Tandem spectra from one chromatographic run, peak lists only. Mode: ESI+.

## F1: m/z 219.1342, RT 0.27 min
[115.0548, 9], [116.0694, 49], [130.9924, 9], [149.0100, 9], [171.9527, 12], [177.0075, 5], [184.9893, 6], [195.9650, 4], [219.1357, 100]

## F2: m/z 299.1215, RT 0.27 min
[128.0670, 11], [172.0912, 6], [194.9612, 8], [196.0592, 42], [214.1129, 5], [235.0699, 10], [239.1043, 11], [241.1208, 26], [242.1205, 8], [258.1453, 12], [281.1651, 7], [297.2027, 7], [299.1209, 100]

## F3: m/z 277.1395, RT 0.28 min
[88.0377, 3], [102.0549, 2], [118.0459, 2], [128.0696, 4], [146.0444, 14], [146.0801, 2], [147.0508, 3], [174.0767, 53], [175.0788, 4], [277.1394, 100]

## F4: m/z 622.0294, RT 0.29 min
[80.9467, 3], [125.9927, 6], [130.0870, 3], [218.0416, 3], [232.9172, 3], [240.0240, 5], [245.9482, 3], [268.9243, 3], [289.9373, 3], [290.9161, 2], [291.9178, 3], [293.1740, 3], [311.9509, 5], [331.9418, 3], [332.9360, 3], [336.7654, 3], [343.0716, 3], [344.0856, 3], [386.0351, 3], [391.9991, 4], [395.0425, 5], [415.9665, 3], [420.0705, 3], [420.8261, 3], [452.9992, 3], [475.9899, 7], [477.9965, 3], [481.0331, 3], [493.9266, 4], [499.9717, 3], [520.9729, 3], [540.0037, 10], [558.0167, 4], [559.0168, 4], [619.2059, 3], [622.0275, 100]

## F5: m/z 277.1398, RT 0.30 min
[88.0382, 6], [128.0708, 4], [146.0431, 13], [174.0767, 71], [175.0788, 7], [277.1396, 100]

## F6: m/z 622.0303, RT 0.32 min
[125.9869, 5], [167.0292, 9], [212.9215, 10], [245.9181, 6], [246.9203, 7], [248.9271, 8], [250.9776, 4], [263.9481, 8], [282.9378, 7], [288.8891, 13], [289.9489, 6], [291.9348, 9], [292.9307, 8], [308.9249, 5], [324.8903, 4], [349.9409, 5], [373.9564, 7], [380.0840, 5], [406.9820, 6], [413.0601, 7], [415.7366, 6], [433.9696, 7], [467.0125, 4], [477.9740, 6], [499.2024, 4], [526.5223, 10], [540.0060, 11], [556.7311, 3], [558.0284, 9], [583.3679, 5], [608.6055, 7], [615.6002, 5], [622.0319, 100]

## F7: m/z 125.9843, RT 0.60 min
[84.9585, 100], [102.9719, 20], [108.0421, 11], [109.0258, 13]

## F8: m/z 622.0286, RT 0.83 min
[80.9496, 4], [188.9569, 7], [191.9435, 6], [204.1281, 7], [230.9319, 6], [243.9391, 4], [265.9250, 5], [270.8217, 3], [270.9393, 4], [290.9192, 6], [300.9472, 5], [309.9480, 5], [331.9308, 5], [341.2534, 6], [378.8360, 5], [415.9777, 3], [466.5656, 6], [476.0058, 4], [477.9878, 3], [481.5382, 4], [486.0757, 3], [540.0033, 8], [544.9338, 8], [589.0370, 4], [602.2180, 7], [616.1446, 3], [619.1725, 5], [622.0296, 100]

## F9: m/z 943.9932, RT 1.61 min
[153.0589, 8], [322.3528, 13], [332.8902, 7], [374.0027, 5], [459.2506, 15], [539.8967, 9], [610.3091, 8], [644.0196, 6], [662.7696, 8], [719.5241, 12], [943.9927, 100]

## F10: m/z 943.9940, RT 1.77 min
[151.0363, 9], [158.0504, 8], [207.0377, 8], [259.9233, 13], [316.8726, 10], [364.8049, 8], [420.7555, 5], [450.6840, 12], [769.6592, 8], [794.9304, 9], [943.9844, 100]

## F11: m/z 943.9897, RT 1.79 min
[440.0526, 7], [558.6337, 8], [586.6739, 13], [606.6661, 8], [622.8067, 7], [681.6279, 6], [707.8171, 7], [731.2910, 6], [739.8982, 7], [744.7712, 11], [748.7747, 5], [767.7748, 7], [769.7018, 8], [796.2246, 8], [809.4702, 5], [824.7530, 7], [943.9883, 100]

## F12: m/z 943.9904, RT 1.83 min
[83.0098, 13], [162.9195, 10], [167.0528, 7], [232.8678, 11], [486.9047, 5], [538.7056, 12], [644.0208, 4], [700.8204, 5], [704.8029, 6], [726.6708, 5], [751.6721, 5], [770.6669, 9], [784.8459, 5], [816.4124, 6], [851.9252, 8], [872.0040, 6], [944.0010, 100]

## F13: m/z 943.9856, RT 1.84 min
[125.0344, 8], [438.7535, 7], [464.9481, 11], [506.7042, 7], [532.9218, 5], [564.7062, 5], [617.6925, 6], [642.7136, 7], [654.5988, 5], [670.8199, 5], [673.5823, 5], [698.6965, 8], [702.5543, 5], [704.7832, 7], [768.8243, 5], [769.7423, 9], [783.5250, 4], [790.7594, 5], [798.6794, 6], [820.8041, 5], [901.6919, 7], [943.9904, 100]

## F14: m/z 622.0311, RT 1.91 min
[192.8481, 10], [200.8808, 6], [204.9740, 6], [206.9760, 5], [208.9932, 5], [211.0664, 3], [245.9320, 6], [247.9377, 5], [267.9538, 11], [269.9395, 8], [287.9529, 6], [288.9269, 5], [308.9466, 3], [309.0051, 5], [336.9534, 5], [347.0673, 4], [349.9592, 7], [352.9838, 7], [354.8083, 6], [375.9293, 6], [430.7555, 4], [477.9838, 5], [495.9994, 6], [513.4548, 7], [518.8853, 5], [540.0044, 10], [615.0625, 6], [622.0308, 100]

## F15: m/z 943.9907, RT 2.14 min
[233.0755, 7], [264.0869, 11], [272.9504, 7], [345.9541, 10], [357.8314, 8], [404.7967, 9], [479.8234, 13], [536.8666, 8], [667.9442, 5], [690.9496, 7], [729.4937, 7], [778.6568, 6], [801.5522, 16], [918.9626, 7], [943.9831, 100]

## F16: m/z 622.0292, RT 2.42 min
[124.0131, 7], [160.9652, 5], [210.9137, 5], [224.9609, 6], [243.9364, 5], [254.9264, 4], [265.0664, 8], [271.9830, 7], [290.9425, 5], [328.8734, 7], [331.9298, 8], [331.9551, 8], [337.1019, 5], [349.9622, 9], [352.9646, 4], [362.9509, 8], [393.9643, 10], [410.3168, 7], [410.8057, 5], [413.9707, 9], [421.8953, 3], [429.8635, 7], [447.8788, 5], [459.0401, 6], [475.9923, 12], [477.9913, 6], [510.3273, 7], [540.0040, 16], [546.8716, 7], [561.1208, 3], [562.8433, 6], [622.0296, 100]

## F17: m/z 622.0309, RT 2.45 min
[80.9474, 7], [193.9733, 6], [206.9685, 6], [208.9644, 4], [212.9119, 9], [227.9235, 6], [243.9410, 6], [246.9131, 6], [246.9870, 7], [250.0227, 5], [306.1990, 4], [309.9529, 6], [310.1866, 4], [324.9179, 6], [331.9578, 4], [341.8763, 5], [352.9387, 4], [391.9836, 4], [393.9652, 6], [413.9736, 5], [422.9879, 5], [475.9654, 3], [477.9854, 3], [478.1166, 3], [492.7131, 3], [540.0005, 11], [622.0275, 100]

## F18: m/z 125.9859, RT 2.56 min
[84.9586, 100], [102.9737, 11], [125.9855, 8]

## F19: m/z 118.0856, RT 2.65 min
[78.9856, 10], [96.9935, 5], [118.0854, 100]

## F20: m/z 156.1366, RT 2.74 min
[113.9641, 6], [115.9648, 12], [125.0005, 5], [125.9601, 5], [126.9996, 5], [128.0678, 4], [128.9879, 4], [131.9975, 4], [142.9847, 6], [144.9742, 5], [153.0045, 7], [156.1366, 100]

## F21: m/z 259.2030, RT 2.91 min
[99.0789, 10], [108.0895, 15], [156.1379, 100], [157.1423, 10], [213.1690, 6], [219.9420, 9], [224.9149, 6], [259.2035, 15]

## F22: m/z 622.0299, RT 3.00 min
[182.9620, 3], [220.9449, 9], [227.9091, 8], [233.9623, 9], [254.9074, 6], [289.9940, 5], [290.9812, 5], [309.9425, 6], [324.8800, 5], [331.9590, 8], [351.9615, 5], [365.0185, 9], [372.9365, 6], [374.7514, 5], [393.9649, 3], [398.9684, 4], [413.9302, 5], [427.9835, 5], [438.8872, 6], [455.9945, 7], [477.9962, 8], [482.4869, 6], [489.5172, 8], [494.0014, 6], [496.0012, 6], [524.1473, 6], [540.0114, 13], [541.7816, 8], [552.4608, 5], [562.8730, 4], [622.0293, 100]

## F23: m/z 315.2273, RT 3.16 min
[149.0600, 15], [155.0961, 8], [155.1205, 10], [173.1186, 13], [173.9794, 7], [212.1642, 100], [213.1715, 29], [214.1754, 7], [256.8844, 7], [267.0732, 8], [279.0120, 6], [298.0089, 14], [309.9432, 7], [313.1583, 5], [313.2317, 7], [315.2249, 99]

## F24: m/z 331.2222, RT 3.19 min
[113.1248, 5], [117.0711, 6], [149.0599, 23], [164.0649, 7], [197.0263, 6], [210.1503, 6], [212.8453, 5], [222.9975, 6], [228.1271, 13], [228.1578, 100], [229.1648, 10], [246.0321, 5], [252.7768, 6], [258.9475, 8], [303.8496, 5], [306.8552, 6], [322.9063, 5], [329.1754, 5], [331.2223, 7]

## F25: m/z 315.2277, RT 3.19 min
[149.0591, 7], [173.1274, 5], [176.9728, 9], [212.1650, 100], [213.1682, 18], [226.9166, 5], [238.9930, 6], [261.0299, 5], [303.1815, 6], [313.3619, 5], [315.2278, 46]

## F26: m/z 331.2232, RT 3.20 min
[125.0953, 6], [159.0118, 4], [171.1045, 8], [183.0013, 7], [204.0532, 3], [210.1561, 7], [228.1597, 100], [229.0693, 4], [229.1622, 18], [259.0069, 7], [262.9438, 4], [279.0697, 6], [311.0322, 4], [331.2239, 27]

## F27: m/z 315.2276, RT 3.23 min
[157.0183, 7], [188.0337, 7], [199.0914, 8], [212.1633, 100], [213.1688, 12], [215.0224, 6], [239.1235, 6], [268.9557, 6], [280.0367, 7], [292.9336, 8], [297.1634, 8], [306.8192, 5], [315.2315, 35]

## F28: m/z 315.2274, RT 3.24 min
[136.9864, 9], [155.0991, 4], [173.1189, 18], [209.0395, 5], [212.1648, 100], [213.1644, 21], [214.1842, 5], [219.0139, 5], [227.0610, 6], [262.9373, 6], [274.9056, 4], [295.9804, 4], [315.2244, 35]

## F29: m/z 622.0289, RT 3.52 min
[125.9917, 6], [161.0461, 4], [187.8717, 4], [187.9365, 5], [218.9828, 5], [226.9575, 7], [232.0031, 8], [232.9235, 5], [244.9813, 8], [246.9104, 4], [248.9224, 4], [258.8975, 4], [267.9376, 8], [270.9191, 6], [280.8819, 5], [287.9743, 8], [289.9372, 4], [309.9537, 5], [311.9515, 7], [312.9325, 5], [313.9383, 5], [319.8869, 6], [396.9474, 5], [397.2380, 5], [408.9215, 6], [415.9739, 6], [455.9085, 4], [456.9903, 4], [475.9886, 8], [537.9984, 5], [540.0127, 8], [542.8999, 5], [558.0233, 5], [561.6723, 6], [588.3142, 4], [622.0246, 100]

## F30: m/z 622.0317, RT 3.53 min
[223.9971, 5], [224.9161, 5], [238.9235, 4], [248.9191, 4], [254.9257, 5], [262.8724, 7], [274.9285, 6], [276.9309, 4], [284.8787, 5], [285.9473, 4], [287.9438, 4], [289.9445, 3], [328.9236, 9], [329.9507, 4], [332.9352, 5], [351.9588, 5], [372.9830, 4], [385.0171, 5], [393.9733, 6], [402.8486, 9], [409.9463, 5], [413.9824, 10], [456.0014, 5], [475.9510, 4], [477.9818, 4], [478.8929, 11], [481.3830, 8], [495.9944, 4], [500.6550, 6], [501.9392, 5], [534.8896, 5], [540.0204, 5], [567.5234, 11], [582.8364, 4], [600.0687, 6], [622.0302, 100]

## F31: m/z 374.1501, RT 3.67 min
[83.0718, 9], [160.9222, 9], [175.0767, 6], [212.0047, 10], [220.8983, 4], [231.0932, 7], [232.1097, 8], [233.1044, 5], [253.1272, 9], [256.8632, 8], [269.1044, 11], [271.0189, 6], [272.8962, 6], [283.1207, 5], [284.1277, 7], [314.9129, 5], [331.0891, 5], [344.1341, 5], [345.0170, 6], [345.9113, 9], [346.0637, 8], [353.8448, 3], [368.9982, 5], [374.1497, 100]

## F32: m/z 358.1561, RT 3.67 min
[166.0649, 1], [187.0253, 1], [191.0612, 2], [195.0732, 1], [200.0728, 1], [201.0400, 1], [202.0690, 2], [215.0555, 3], [216.0277, 1], [221.0704, 1], [227.1081, 1], [229.0755, 1], [230.0741, 1], [231.0881, 1], [237.0958, 2], [243.0896, 1], [245.1079, 3], [246.1166, 1], [256.0679, 1], [257.1117, 2], [258.1093, 3], [264.1211, 1], [271.1248, 5], [279.0531, 1], [283.1256, 12], [284.1292, 1], [287.1366, 1], [294.1698, 3], [296.1469, 1], [314.1685, 13], [315.1737, 3], [317.3458, 1], [340.1412, 14], [341.1541, 4], [344.3163, 1], [358.1564, 100]

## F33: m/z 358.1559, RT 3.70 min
[125.0301, 2], [172.0615, 4], [175.0334, 3], [186.0940, 2], [193.0010, 3], [203.0596, 5], [204.9985, 3], [215.0255, 3], [216.0639, 3], [216.8802, 2], [218.0469, 2], [219.0968, 3], [226.0460, 2], [229.0741, 2], [242.0842, 3], [255.0516, 5], [257.1042, 2], [263.1030, 2], [271.0902, 3], [272.1260, 2], [273.9986, 3], [281.1030, 3], [283.1205, 11], [284.1312, 3], [285.1402, 7], [293.0249, 4], [314.1289, 2], [314.1667, 17], [315.1866, 4], [318.9974, 3], [332.9685, 2], [333.9020, 2], [338.1506, 3], [340.1480, 19], [356.1385, 2], [358.1572, 100]

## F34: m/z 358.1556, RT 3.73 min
[96.0813, 3], [158.0410, 4], [172.0753, 5], [202.0671, 2], [203.0616, 3], [204.0821, 4], [212.0871, 4], [214.0808, 3], [228.0605, 5], [228.9260, 4], [229.0633, 3], [229.0842, 3], [230.0962, 5], [231.0844, 2], [237.1071, 4], [242.0807, 4], [264.9524, 6], [268.0832, 4], [268.8175, 5], [270.9496, 4], [271.1312, 3], [275.0781, 5], [283.1288, 10], [284.1290, 3], [298.0480, 4], [299.0121, 3], [300.1074, 4], [301.1009, 3], [302.2080, 6], [305.0435, 4], [314.1631, 22], [314.8583, 3], [316.0771, 6], [329.1292, 3], [340.1481, 22], [358.1569, 100]

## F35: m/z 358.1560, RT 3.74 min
[158.9883, 4], [168.9098, 4], [175.1504, 5], [203.0629, 4], [204.0918, 3], [215.0678, 3], [229.0367, 4], [229.1063, 3], [242.0961, 3], [243.0904, 4], [254.0669, 4], [255.0596, 4], [257.1100, 8], [257.1427, 4], [259.0031, 3], [269.0180, 3], [276.8993, 6], [278.1282, 3], [283.1255, 6], [284.1269, 3], [285.8338, 3], [294.1533, 3], [295.1698, 4], [297.0994, 3], [306.9289, 4], [314.1633, 14], [315.1617, 10], [324.9548, 3], [327.1245, 3], [329.1248, 4], [340.0642, 3], [340.1386, 17], [340.1789, 4], [341.1425, 9], [356.2889, 3], [358.1572, 100]

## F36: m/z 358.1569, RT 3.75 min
[115.0532, 6], [117.0712, 6], [206.8232, 8], [219.0885, 5], [220.0897, 9], [237.0410, 6], [237.0857, 8], [243.1127, 6], [246.0755, 9], [253.2109, 9], [255.0559, 12], [257.1025, 7], [264.9590, 7], [283.1335, 10], [289.0943, 6], [294.1640, 5], [306.7583, 4], [314.1690, 23], [315.1151, 5], [316.9576, 4], [318.9271, 6], [331.9453, 5], [333.8564, 4], [339.2282, 6], [340.1469, 9], [343.1130, 7], [358.1567, 100]

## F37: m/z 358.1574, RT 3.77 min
[168.9810, 6], [173.0731, 7], [197.1126, 5], [216.0679, 14], [251.0806, 5], [257.1093, 7], [267.0870, 4], [272.1111, 5], [278.9829, 4], [279.1291, 6], [283.1272, 6], [292.9222, 7], [314.1665, 17], [315.1855, 5], [323.9946, 6], [338.9703, 8], [340.1492, 15], [341.1342, 7], [358.1581, 100]

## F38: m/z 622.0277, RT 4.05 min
[125.9914, 5], [148.0622, 8], [244.9223, 8], [248.7652, 4], [254.9421, 10], [265.9504, 4], [287.9482, 5], [290.9238, 5], [329.9852, 6], [332.9265, 6], [340.8314, 3], [354.9655, 9], [371.9702, 4], [388.9290, 4], [393.9635, 4], [428.9133, 5], [435.5149, 6], [465.0716, 4], [469.2999, 5], [471.8518, 5], [476.7379, 5], [476.9690, 4], [477.9821, 10], [478.9902, 3], [492.9358, 4], [521.3123, 5], [534.7830, 4], [536.7401, 4], [540.0093, 17], [551.0790, 3], [558.0219, 5], [575.2594, 5], [589.1002, 6], [600.7014, 4], [602.9808, 4], [622.0280, 100]

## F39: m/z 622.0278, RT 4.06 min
[125.9832, 5], [191.9542, 4], [245.9345, 4], [247.9387, 6], [252.9318, 5], [263.9186, 6], [271.9334, 4], [285.9508, 4], [287.9472, 6], [291.9332, 4], [311.9410, 6], [371.9683, 3], [391.9798, 5], [393.9710, 7], [398.9603, 4], [411.9922, 3], [415.9738, 4], [437.4584, 5], [446.8022, 4], [450.9897, 5], [455.9879, 11], [477.9786, 4], [481.2701, 7], [482.2941, 6], [482.9963, 5], [492.1690, 4], [540.0142, 6], [541.0074, 3], [581.9003, 5], [587.7494, 3], [608.5876, 4], [622.0248, 100]

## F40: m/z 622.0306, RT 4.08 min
[86.0950, 10], [129.9611, 9], [168.8466, 8], [179.0433, 7], [182.9730, 7], [205.1770, 6], [226.9834, 9], [268.9846, 6], [287.9402, 9], [308.0017, 5], [311.9550, 4], [330.0266, 7], [330.2371, 6], [351.9533, 8], [372.9528, 6], [393.9772, 6], [400.8209, 11], [430.9102, 9], [434.9576, 4], [463.9570, 6], [478.9828, 5], [537.8061, 6], [540.0010, 5], [558.0112, 7], [558.0560, 11], [561.0497, 8], [585.5447, 5], [622.0244, 100]

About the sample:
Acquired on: maXis
Run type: standard
Method: maXis
Dataset: Standards and Controls Relating to Belizean Sediment Metabolome Analysis
MassIVE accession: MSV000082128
